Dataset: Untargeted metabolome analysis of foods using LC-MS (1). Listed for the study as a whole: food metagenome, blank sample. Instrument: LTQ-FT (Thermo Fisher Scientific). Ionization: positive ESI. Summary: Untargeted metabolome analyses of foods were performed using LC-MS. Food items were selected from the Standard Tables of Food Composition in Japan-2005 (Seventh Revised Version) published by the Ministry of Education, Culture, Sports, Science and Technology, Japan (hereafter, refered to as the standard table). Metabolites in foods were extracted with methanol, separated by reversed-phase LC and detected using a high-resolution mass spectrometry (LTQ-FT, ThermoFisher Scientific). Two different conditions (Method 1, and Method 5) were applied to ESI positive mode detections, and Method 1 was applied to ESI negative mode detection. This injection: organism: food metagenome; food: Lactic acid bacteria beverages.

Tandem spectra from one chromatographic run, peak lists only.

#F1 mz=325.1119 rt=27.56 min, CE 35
162.908 2 | 212.151 3 | 258.880 1 | 268.114 100 | 269.227 32 | 271.082 3 | 288.794 8 | 307.118 6

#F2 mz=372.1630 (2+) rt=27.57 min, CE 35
148.088 2 | 185.111 2 | 217.013 10 | 245.014 33 | 247.155 1 | 281.600 1 | 342.116 2 | 346.156 3 | 354.069 12 | 354.793 3 | 357.964 2 | 363.129 100 | 363.854 9 | 398.370 3 | 495.523 2 | 499.370 60 | 500.466 5 | 596.367 4

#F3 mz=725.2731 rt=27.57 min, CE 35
243.131 1 | 269.183 2 | 383.328 16 | 385.372 22 | 480.542 4 | 482.992 6 | 545.812 3 | 588.077 2 | 602.638 3 | 609.526 9 | 623.394 3 | 627.439 100 | 657.378 2 | 665.539 5 | 682.372 20 | 689.223 2 | 695.076 5 | 707.242 4

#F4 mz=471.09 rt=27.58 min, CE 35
255.176 16 | 309.125 72 | 345.129 24 | 356.299 15 | 390.927 18 | 399.200 14 | 408.182 14 | 414.933 14 | 417.075 19 | 421.995 33 | 429.455 15 | 433.931 26 | 435.314 17 | 452.254 70 | 453.234 100 | 458.832 34 | 459.439 41 | 462.469 21

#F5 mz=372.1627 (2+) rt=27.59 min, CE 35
147.912 1 | 199.105 1 | 217.033 10 | 245.069 33 | 261.177 1 | 333.575 3 | 345.267 2 | 346.114 1 | 349.318 1 | 354.359 17 | 363.102 100 | 363.864 3 | 398.281 2 | 495.393 1 | 499.330 66 | 500.390 3 | 578.250 2 | 596.335 6

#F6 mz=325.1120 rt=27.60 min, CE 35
212.122 2 | 258.827 1 | 268.180 100 | 269.284 21 | 270.957 2 | 288.890 4 | 307.030 4

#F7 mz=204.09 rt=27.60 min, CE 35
59.973 2 | 83.917 5 | 95.950 17 | 97.042 2 | 113.976 64 | 122.076 2 | 126.005 39 | 126.950 8 | 137.895 28 | 143.953 60 | 144.918 10 | 149.961 5 | 155.929 24 | 162.031 4 | 163.052 6 | 167.988 100 | 186.008 70 | 187.105 8

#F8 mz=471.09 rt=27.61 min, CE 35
308.364 35 | 309.252 100 | 345.064 87 | 373.246 20 | 386.322 23 | 397.025 22 | 399.445 45 | 403.197 40 | 422.480 51 | 423.266 14 | 431.392 39 | 435.425 40 | 442.958 12 | 452.340 87 | 453.197 75 | 457.406 65 | 459.739 31 | 461.463 33

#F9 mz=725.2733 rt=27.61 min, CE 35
243.103 2 | 383.178 10 | 385.321 10 | 480.293 2 | 481.307 5 | 483.058 3 | 514.320 2 | 524.507 2 | 591.514 2 | 609.567 5 | 627.399 100 | 634.673 3 | 669.691 3 | 684.803 4 | 690.309 3 | 707.242 2 | 709.421 5 | 712.322 3

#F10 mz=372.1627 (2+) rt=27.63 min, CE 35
181.017 1 | 198.982 1 | 217.058 11 | 245.062 34 | 246.192 1 | 333.363 3 | 345.440 3 | 346.092 2 | 354.420 19 | 355.289 1 | 363.150 100 | 363.794 9 | 398.333 4 | 483.176 2 | 499.300 66 | 500.430 4 | 579.346 1 | 596.347 4

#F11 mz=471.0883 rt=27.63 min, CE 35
290.895 13 | 308.310 60 | 309.089 40 | 345.113 22 | 348.293 21 | 381.022 37 | 390.246 30 | 422.036 100 | 426.226 21 | 435.043 31 | 449.356 14 | 452.464 47 | 453.226 24 | 453.932 18 | 457.955 29 | 458.984 52 | 461.471 31 | 462.275 15

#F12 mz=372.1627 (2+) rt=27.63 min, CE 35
148.081 2 | 181.078 2 | 217.104 16 | 217.993 2 | 245.060 38 | 246.087 4 | 333.538 5 | 345.371 6 | 346.368 2 | 354.373 17 | 355.298 2 | 363.159 100 | 363.808 36 | 398.240 3 | 483.225 2 | 499.327 78 | 500.345 15 | 596.316 5

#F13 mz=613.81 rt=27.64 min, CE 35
300.212 45 | 382.823 19 | 422.215 14 | 483.968 16 | 518.001 46 | 531.463 20 | 532.593 20 | 535.653 36 | 540.052 15 | 546.565 50 | 550.913 16 | 564.233 24 | 564.923 23 | 580.820 100 | 582.871 20 | 595.414 47 | 596.434 60 | 601.408 26

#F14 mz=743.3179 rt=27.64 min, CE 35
251.163 3 | 308.231 4 | 398.386 7 | 438.379 2 | 455.245 3 | 465.056 2 | 483.364 23 | 499.306 17 | 534.201 2 | 568.197 14 | 578.318 7 | 596.363 100 | 628.409 4 | 683.396 4 | 689.652 2 | 693.454 8 | 725.377 24 | 726.323 4

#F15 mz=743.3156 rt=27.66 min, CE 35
398.331 8 | 446.315 5 | 455.317 9 | 465.268 13 | 481.294 5 | 483.258 33 | 499.388 17 | 568.323 28 | 578.277 14 | 596.348 100 | 611.362 6 | 628.534 10 | 635.245 6 | 678.930 5 | 722.043 5 | 724.516 12 | 725.498 29 | 729.857 10

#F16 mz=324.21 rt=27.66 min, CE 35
212.104 1 | 268.231 100 | 306.171 2 | 307.235 1

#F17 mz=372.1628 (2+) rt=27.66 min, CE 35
147.898 1 | 217.119 11 | 218.218 2 | 245.005 35 | 246.152 3 | 305.802 1 | 333.654 2 | 341.314 1 | 345.919 2 | 354.478 18 | 355.377 2 | 363.307 100 | 398.229 2 | 483.185 1 | 499.311 61 | 500.333 14 | 596.300 5 | 597.336 1

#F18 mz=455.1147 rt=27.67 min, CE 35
203.115 7 | 215.200 20 | 240.162 6 | 265.199 2 | 275.050 19 | 293.108 100 | 294.285 3 | 328.348 7 | 329.228 62 | 391.258 3 | 407.257 11 | 419.115 10 | 427.199 56 | 428.068 4 | 436.394 19 | 437.194 16 | 441.911 3 | 446.003 4

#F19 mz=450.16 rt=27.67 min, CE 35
222.946 28 | 241.075 32 | 271.033 47 | 300.287 11 | 375.159 31 | 396.231 100 | 397.198 14 | 401.179 12 | 403.137 88 | 405.334 10 | 417.433 38 | 422.281 9 | 428.170 35 | 430.803 12 | 432.332 69 | 433.130 56 | 437.257 43 | 438.535 82

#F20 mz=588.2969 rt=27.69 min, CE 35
187.007 1 | 285.044 2 | 303.205 3 | 356.115 2 | 366.146 6 | 374.305 2 | 384.174 48 | 402.130 100 | 516.486 1 | 533.777 1 | 560.459 2 | 570.462 5 | 576.586 3 | 578.920 1

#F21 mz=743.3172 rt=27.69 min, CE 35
239.206 5 | 352.271 4 | 398.281 9 | 455.297 6 | 465.248 9 | 483.295 31 | 499.393 14 | 568.369 22 | 578.374 11 | 579.301 4 | 596.324 100 | 610.324 4 | 628.399 7 | 693.617 4 | 701.228 4 | 724.535 4 | 725.444 13 | 726.464 16

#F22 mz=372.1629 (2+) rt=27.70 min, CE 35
181.007 3 | 217.043 11 | 245.089 37 | 246.009 3 | 333.533 2 | 342.150 4 | 345.372 3 | 354.504 19 | 355.464 2 | 363.221 100 | 363.835 23 | 398.350 2 | 483.111 2 | 499.306 71 | 500.297 17 | 578.323 2 | 596.391 10 | 597.315 3

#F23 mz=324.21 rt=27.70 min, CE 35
212.039 3 | 268.247 100 | 306.065 3 | 315.167 1

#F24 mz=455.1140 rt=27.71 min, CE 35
203.070 13 | 215.153 17 | 240.197 7 | 265.241 4 | 275.100 20 | 293.092 100 | 329.244 59 | 337.211 6 | 365.168 7 | 391.193 4 | 407.100 14 | 416.713 4 | 419.239 9 | 427.198 64 | 428.287 4 | 436.268 10 | 437.307 17 | 438.051 5

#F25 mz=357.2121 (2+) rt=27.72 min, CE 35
199.046 17 | 227.024 34 | 228.174 1 | 243.226 1 | 311.903 2 | 339.351 2 | 341.155 2 | 348.750 4 | 373.258 1 | 487.266 100 | 488.394 11 | 502.444 1 | 600.371 14 | 601.375 2 | 611.572 1

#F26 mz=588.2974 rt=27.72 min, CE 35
285.186 5 | 356.169 4 | 366.146 4 | 374.242 2 | 384.217 48 | 402.085 100 | 417.442 1 | 515.386 2 | 515.995 1 | 528.691 1 | 538.383 1 | 542.696 2 | 543.643 1 | 563.498 1 | 569.559 6 | 571.295 1 | 575.694 6 | 576.775 1

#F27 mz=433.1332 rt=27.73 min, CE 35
126.910 4 | 211.042 4 | 235.239 11 | 271.111 100 | 306.990 8 | 343.274 5 | 347.257 5 | 373.106 11 | 383.983 19 | 388.916 8 | 397.027 36 | 399.414 9 | 401.189 5 | 405.795 6 | 412.324 8 | 415.332 20 | 420.503 13 | 423.217 10

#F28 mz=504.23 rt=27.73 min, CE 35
146.923 10 | 245.102 43 | 260.243 62 | 313.107 34 | 329.778 15 | 340.260 5 | 358.115 100 | 378.126 4 | 422.239 7 | 448.137 5 | 449.877 12 | 458.323 6 | 458.967 5 | 477.901 7 | 486.184 69 | 487.230 10 | 492.540 9 | 494.720 30

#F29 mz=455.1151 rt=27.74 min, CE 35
203.163 8 | 215.102 18 | 216.188 2 | 240.216 6 | 275.102 13 | 293.168 100 | 294.222 4 | 311.237 4 | 328.368 9 | 329.204 47 | 336.900 4 | 407.342 6 | 419.098 6 | 425.253 2 | 427.170 62 | 436.271 7 | 437.168 14 | 438.253 3

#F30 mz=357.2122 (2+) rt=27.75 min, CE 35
199.147 18 | 225.087 1 | 227.049 33 | 228.169 2 | 243.082 1 | 284.557 2 | 311.369 1 | 312.111 3 | 331.129 1 | 339.070 4 | 341.167 1 | 345.646 1 | 348.518 2 | 373.446 2 | 487.289 100 | 488.396 14 | 600.534 8 | 601.500 3

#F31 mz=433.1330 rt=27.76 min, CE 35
271.041 100 | 317.709 12 | 373.204 7 | 392.406 3 | 397.068 24 | 415.355 13

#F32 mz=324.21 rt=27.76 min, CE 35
212.070 2 | 268.184 100 | 288.147 1 | 306.104 2

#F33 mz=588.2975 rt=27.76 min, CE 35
187.175 3 | 226.094 3 | 285.219 4 | 286.151 3 | 366.190 8 | 374.391 3 | 384.176 36 | 402.123 100 | 415.234 2 | 492.068 2 | 506.742 6 | 516.797 5 | 542.457 3 | 553.425 4 | 569.213 4 | 569.846 8 | 570.648 29 | 575.305 5

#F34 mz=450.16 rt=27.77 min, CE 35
240.959 85 | 253.262 22 | 271.040 50 | 286.253 22 | 300.167 62 | 386.976 29 | 414.054 42 | 422.417 36 | 428.125 60 | 429.005 38 | 430.441 37 | 431.451 36 | 433.261 46 | 436.017 28 | 438.527 61 | 439.704 27 | 441.308 100 | 443.680 59

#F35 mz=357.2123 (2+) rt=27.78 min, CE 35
199.128 18 | 213.061 1 | 227.082 36 | 228.118 2 | 243.096 1 | 245.196 1 | 311.903 4 | 339.182 2 | 340.221 1 | 348.903 4 | 373.329 1 | 487.356 100 | 488.294 12 | 502.517 1 | 526.459 1 | 600.302 8 | 601.375 4

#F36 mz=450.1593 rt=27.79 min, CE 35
165.908 17 | 241.105 58 | 270.884 35 | 279.295 18 | 300.006 18 | 361.140 14 | 365.251 17 | 378.909 14 | 397.180 19 | 401.436 18 | 408.376 18 | 422.093 19 | 431.860 100 | 432.843 53 | 437.464 29 | 438.746 33 | 440.809 59 | 441.876 19

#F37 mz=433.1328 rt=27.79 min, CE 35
252.790 21 | 271.062 100 | 276.702 3 | 305.928 13 | 323.139 5 | 336.700 8 | 357.193 7 | 379.248 8 | 395.404 17 | 396.356 31 | 396.976 15 | 398.235 4 | 415.436 55 | 418.415 19 | 423.153 11

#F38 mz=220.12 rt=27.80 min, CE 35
71.920 2 | 89.983 19 | 115.893 3 | 174.078 4 | 184.021 26 | 202.068 100

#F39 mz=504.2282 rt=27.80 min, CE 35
242.953 6 | 245.064 53 | 260.179 72 | 313.269 28 | 340.043 26 | 358.043 100 | 374.004 10 | 440.352 11 | 444.097 13 | 456.039 5 | 457.911 8 | 476.945 9 | 483.140 13 | 486.223 76 | 492.076 56 | 492.716 31 | 494.783 21 | 495.385 16

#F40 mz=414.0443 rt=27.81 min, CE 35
244.168 5 | 294.065 23 | 301.127 3 | 305.922 3 | 307.803 4 | 324.103 100 | 354.097 4 | 360.012 4 | 365.284 13 | 365.903 13 | 371.864 11 | 377.867 14 | 386.761 3 | 396.157 43 | 400.240 4 | 402.115 4 | 404.833 68 | 405.461 6

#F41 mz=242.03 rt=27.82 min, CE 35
111.875 8 | 139.928 1 | 150.192 1 | 152.880 22 | 168.000 2 | 169.926 1 | 196.023 8 | 198.002 2 | 200.903 100 | 206.110 4 | 213.934 11 | 218.831 1 | 221.029 2 | 224.102 66

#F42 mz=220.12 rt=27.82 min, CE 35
89.940 21 | 115.876 4 | 174.046 4 | 184.107 25 | 202.052 100

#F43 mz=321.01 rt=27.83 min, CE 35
158.871 12 | 194.943 16 | 219.098 14 | 224.159 15 | 231.122 19 | 233.180 12 | 235.826 13 | 260.911 11 | 272.960 16 | 274.994 28 | 285.256 20 | 289.692 16 | 293.277 16 | 302.174 20 | 303.227 100 | 306.862 12 | 312.010 22 | 312.764 20

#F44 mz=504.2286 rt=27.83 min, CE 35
147.041 9 | 245.068 26 | 260.193 62 | 312.140 6 | 313.194 32 | 330.259 9 | 340.159 11 | 358.169 100 | 444.180 10 | 447.517 8 | 450.344 6 | 463.084 6 | 468.088 13 | 481.293 5 | 486.201 49 | 491.585 47 | 493.745 9 | 494.779 15

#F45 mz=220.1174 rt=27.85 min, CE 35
71.955 2 | 89.915 19 | 115.951 4 | 166.195 1 | 174.132 3 | 184.011 25 | 202.126 100

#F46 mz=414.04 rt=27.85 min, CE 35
244.182 13 | 293.966 16 | 301.354 5 | 324.072 60 | 339.048 6 | 350.258 5 | 356.407 5 | 365.301 25 | 371.871 21 | 378.021 7 | 384.071 4 | 385.366 5 | 387.043 8 | 395.961 100 | 397.911 5 | 401.777 12 | 405.021 91 | 405.786 5

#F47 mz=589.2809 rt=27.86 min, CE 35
187.137 9 | 268.137 5 | 340.105 3 | 367.149 9 | 375.185 9 | 384.439 9 | 385.246 57 | 402.006 23 | 403.219 100 | 506.908 7 | 511.603 6 | 530.243 3 | 550.454 4 | 570.662 7 | 571.409 6 | 572.549 6 | 576.509 11 | 580.049 2

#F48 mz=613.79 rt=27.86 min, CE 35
403.344 10 | 454.968 10 | 494.272 8 | 505.228 17 | 523.424 11 | 525.747 10 | 531.878 18 | 553.677 13 | 559.851 17 | 577.084 19 | 585.220 9 | 589.363 17 | 595.045 40 | 596.285 100 | 599.852 15 | 600.819 16 | 602.678 17 | 604.372 10

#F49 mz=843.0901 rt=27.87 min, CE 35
449.360 9 | 673.348 10 | 693.801 18 | 758.055 19 | 790.161 100 | 806.385 93

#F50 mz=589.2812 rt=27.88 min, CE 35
187.059 9 | 286.213 4 | 303.997 2 | 357.062 11 | 359.196 4 | 367.331 12 | 375.146 8 | 384.149 7 | 385.232 73 | 402.176 25 | 403.125 100 | 500.298 2 | 549.818 3 | 560.458 4 | 570.508 5 | 571.408 6 | 576.093 6 | 581.473 2

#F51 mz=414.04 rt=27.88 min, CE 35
212.172 5 | 294.135 12 | 301.346 5 | 324.072 100 | 328.244 4 | 332.944 5 | 339.004 10 | 345.355 4 | 353.998 7 | 365.252 19 | 371.885 7 | 377.920 6 | 386.316 4 | 387.802 8 | 392.881 8 | 396.011 85 | 400.413 6 | 404.994 73

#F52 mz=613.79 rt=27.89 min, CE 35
195.019 12 | 332.147 22 | 358.242 22 | 434.534 20 | 503.980 50 | 505.676 41 | 522.477 11 | 529.516 20 | 547.179 77 | 569.071 37 | 570.363 98 | 571.321 30 | 572.634 18 | 576.162 12 | 585.615 29 | 596.661 24 | 601.719 10 | 602.898 100

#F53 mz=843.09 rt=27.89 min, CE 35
294.280 8 | 372.077 60 | 465.546 32 | 499.449 85 | 527.866 16 | 624.169 7 | 681.300 22 | 686.188 23 | 734.993 15 | 753.183 34 | 758.361 10 | 766.486 100 | 768.849 20 | 785.352 24 | 824.586 44

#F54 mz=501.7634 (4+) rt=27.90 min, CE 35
419.223 42 | 429.214 100 | 483.252 48 | 489.302 100 | 493.229 46 | 601.520 79 | 607.574 86 | 608.875 34 | 614.886 80 | 1884.098 40 | 1914.588 53 | 1944.727 46 | 1955.325 48 | 1970.263 47 | 1975.722 46 | 1979.351 49 | 1986.852 52 | 1989.029 86

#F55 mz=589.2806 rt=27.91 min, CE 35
187.026 7 | 268.131 2 | 286.170 4 | 339.187 4 | 357.190 13 | 359.163 2 | 367.130 14 | 375.307 6 | 384.253 10 | 385.255 67 | 402.196 13 | 403.176 100 | 500.466 4 | 553.196 5 | 570.393 3 | 571.434 14 | 576.465 3 | 577.095 3

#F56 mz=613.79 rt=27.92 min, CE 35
256.259 7 | 465.293 10 | 483.206 18 | 506.070 10 | 515.259 27 | 523.404 10 | 543.742 12 | 552.957 12 | 559.476 25 | 568.622 27 | 571.827 13 | 580.364 21 | 585.360 10 | 594.232 21 | 595.357 38 | 596.471 33 | 604.833 100 | 605.459 11

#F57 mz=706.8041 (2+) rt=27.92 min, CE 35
400.630 4 | 486.973 15 | 545.028 12 | 550.192 27 | 583.911 63 | 599.029 100 | 608.143 5 | 616.495 8 | 625.912 16 | 640.819 7 | 655.687 7 | 658.604 7 | 665.028 9 | 671.029 6 | 678.725 10 | 688.893 8 | 692.888 6 | 694.554 8

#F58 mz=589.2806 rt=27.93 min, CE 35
187.133 6 | 188.138 6 | 286.272 7 | 357.380 7 | 359.306 7 | 367.082 10 | 375.358 7 | 385.213 54 | 386.158 17 | 403.254 100 | 404.341 18 | 427.180 4 | 488.933 6 | 509.362 4 | 551.411 4 | 556.333 4 | 569.324 8 | 577.047 11

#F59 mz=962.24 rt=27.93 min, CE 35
583.546 18 | 653.920 42 | 798.406 30 | 799.516 13 | 800.478 18 | 832.058 33 | 943.620 100 | 948.595 26

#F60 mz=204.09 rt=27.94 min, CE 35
84.919 2 | 95.931 11 | 96.871 3 | 113.910 60 | 125.921 45 | 126.955 9 | 137.948 21 | 140.089 1 | 143.961 68 | 145.002 9 | 149.904 8 | 156.048 32 | 163.017 8 | 167.962 100 | 174.037 2 | 181.032 1 | 186.089 59 | 187.143 6

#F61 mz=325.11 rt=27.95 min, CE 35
212.077 4 | 247.047 1 | 258.760 2 | 268.171 100 | 269.250 26 | 270.967 3 | 289.097 11 | 307.141 6 | 315.766 1

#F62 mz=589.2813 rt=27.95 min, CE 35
187.141 7 | 267.940 4 | 286.206 6 | 367.342 12 | 385.207 56 | 386.187 15 | 403.097 100 | 404.073 23 | 483.227 8 | 498.308 5 | 500.499 5 | 508.479 4 | 518.400 7 | 541.563 6 | 542.869 19 | 547.487 8 | 571.421 13 | 579.632 16

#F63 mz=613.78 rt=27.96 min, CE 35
398.048 13 | 457.729 17 | 469.790 43 | 499.531 10 | 517.409 8 | 523.374 14 | 525.999 15 | 532.305 18 | 547.525 22 | 564.625 64 | 568.751 40 | 571.486 48 | 578.889 17 | 585.634 46 | 595.127 23 | 596.391 33 | 600.659 100 | 603.944 30

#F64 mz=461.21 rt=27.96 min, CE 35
184.976 7 | 242.087 59 | 331.220 3 | 402.123 7 | 406.456 8 | 410.828 9 | 418.382 5 | 419.509 9 | 425.092 9 | 429.044 3 | 440.706 10 | 443.175 36 | 444.282 4 | 447.835 42 | 449.100 3 | 451.826 10 | 452.458 100 | 453.380 3

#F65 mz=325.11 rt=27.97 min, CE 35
162.906 7 | 199.008 3 | 212.128 1 | 212.913 2 | 222.923 1 | 229.203 2 | 244.851 3 | 254.727 2 | 257.022 1 | 258.894 4 | 268.243 100 | 269.273 55 | 270.981 4 | 279.349 3 | 288.974 29 | 305.808 1 | 307.144 17 | 316.065 5

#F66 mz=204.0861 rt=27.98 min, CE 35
84.996 2 | 95.923 10 | 96.953 1 | 113.976 47 | 125.948 37 | 126.991 6 | 138.029 19 | 143.977 57 | 144.914 10 | 149.922 5 | 156.005 20 | 162.010 2 | 163.081 3 | 167.914 100 | 174.030 2 | 180.799 1 | 185.989 53 | 186.959 5

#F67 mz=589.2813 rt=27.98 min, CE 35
187.017 9 | 216.926 4 | 286.194 7 | 357.225 5 | 358.261 3 | 359.263 4 | 367.184 13 | 368.177 3 | 375.189 7 | 385.135 69 | 386.198 19 | 403.154 100 | 404.233 22 | 500.465 3 | 550.547 4 | 571.357 9 | 572.249 3 | 573.928 3

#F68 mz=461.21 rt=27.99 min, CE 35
184.886 11 | 217.021 1 | 242.205 100 | 260.165 2 | 269.043 1 | 331.309 2 | 351.879 6 | 355.051 3 | 387.262 4 | 413.374 1 | 425.025 9 | 438.470 6 | 439.982 17 | 440.742 3 | 443.399 11 | 448.073 38 | 449.412 8 | 452.219 50

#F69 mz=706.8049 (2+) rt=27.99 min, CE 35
487.110 14 | 544.889 16 | 549.934 8 | 584.063 38 | 589.674 9 | 599.016 100 | 607.879 7 | 616.797 30 | 625.983 12 | 639.862 9 | 656.163 7 | 658.112 10 | 664.876 19 | 670.377 10 | 679.919 17 | 688.981 42 | 694.354 7 | 808.281 8

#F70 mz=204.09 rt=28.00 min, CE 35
83.942 4 | 84.921 3 | 96.020 13 | 96.970 2 | 109.881 3 | 113.974 64 | 125.983 49 | 127.027 7 | 137.918 28 | 143.926 72 | 144.983 11 | 150.101 8 | 156.026 24 | 162.087 9 | 162.992 8 | 168.045 100 | 185.990 61 | 186.978 9

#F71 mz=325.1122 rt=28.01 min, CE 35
212.073 2 | 268.163 100 | 269.168 22 | 270.982 1 | 288.925 6 | 307.098 4

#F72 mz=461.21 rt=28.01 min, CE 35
157.117 2 | 184.792 6 | 189.130 3 | 242.076 70 | 337.878 2 | 383.240 3 | 402.144 3 | 412.092 2 | 416.387 3 | 420.846 5 | 421.910 2 | 435.693 2 | 443.327 23 | 447.868 53 | 448.659 3 | 450.407 3 | 452.355 100 | 456.128 2

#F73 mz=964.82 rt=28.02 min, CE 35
316.754 16 | 732.531 31 | 906.479 7 | 946.403 21 | 950.456 100

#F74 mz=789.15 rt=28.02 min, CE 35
719.195 17 | 771.495 57 | 776.366 100
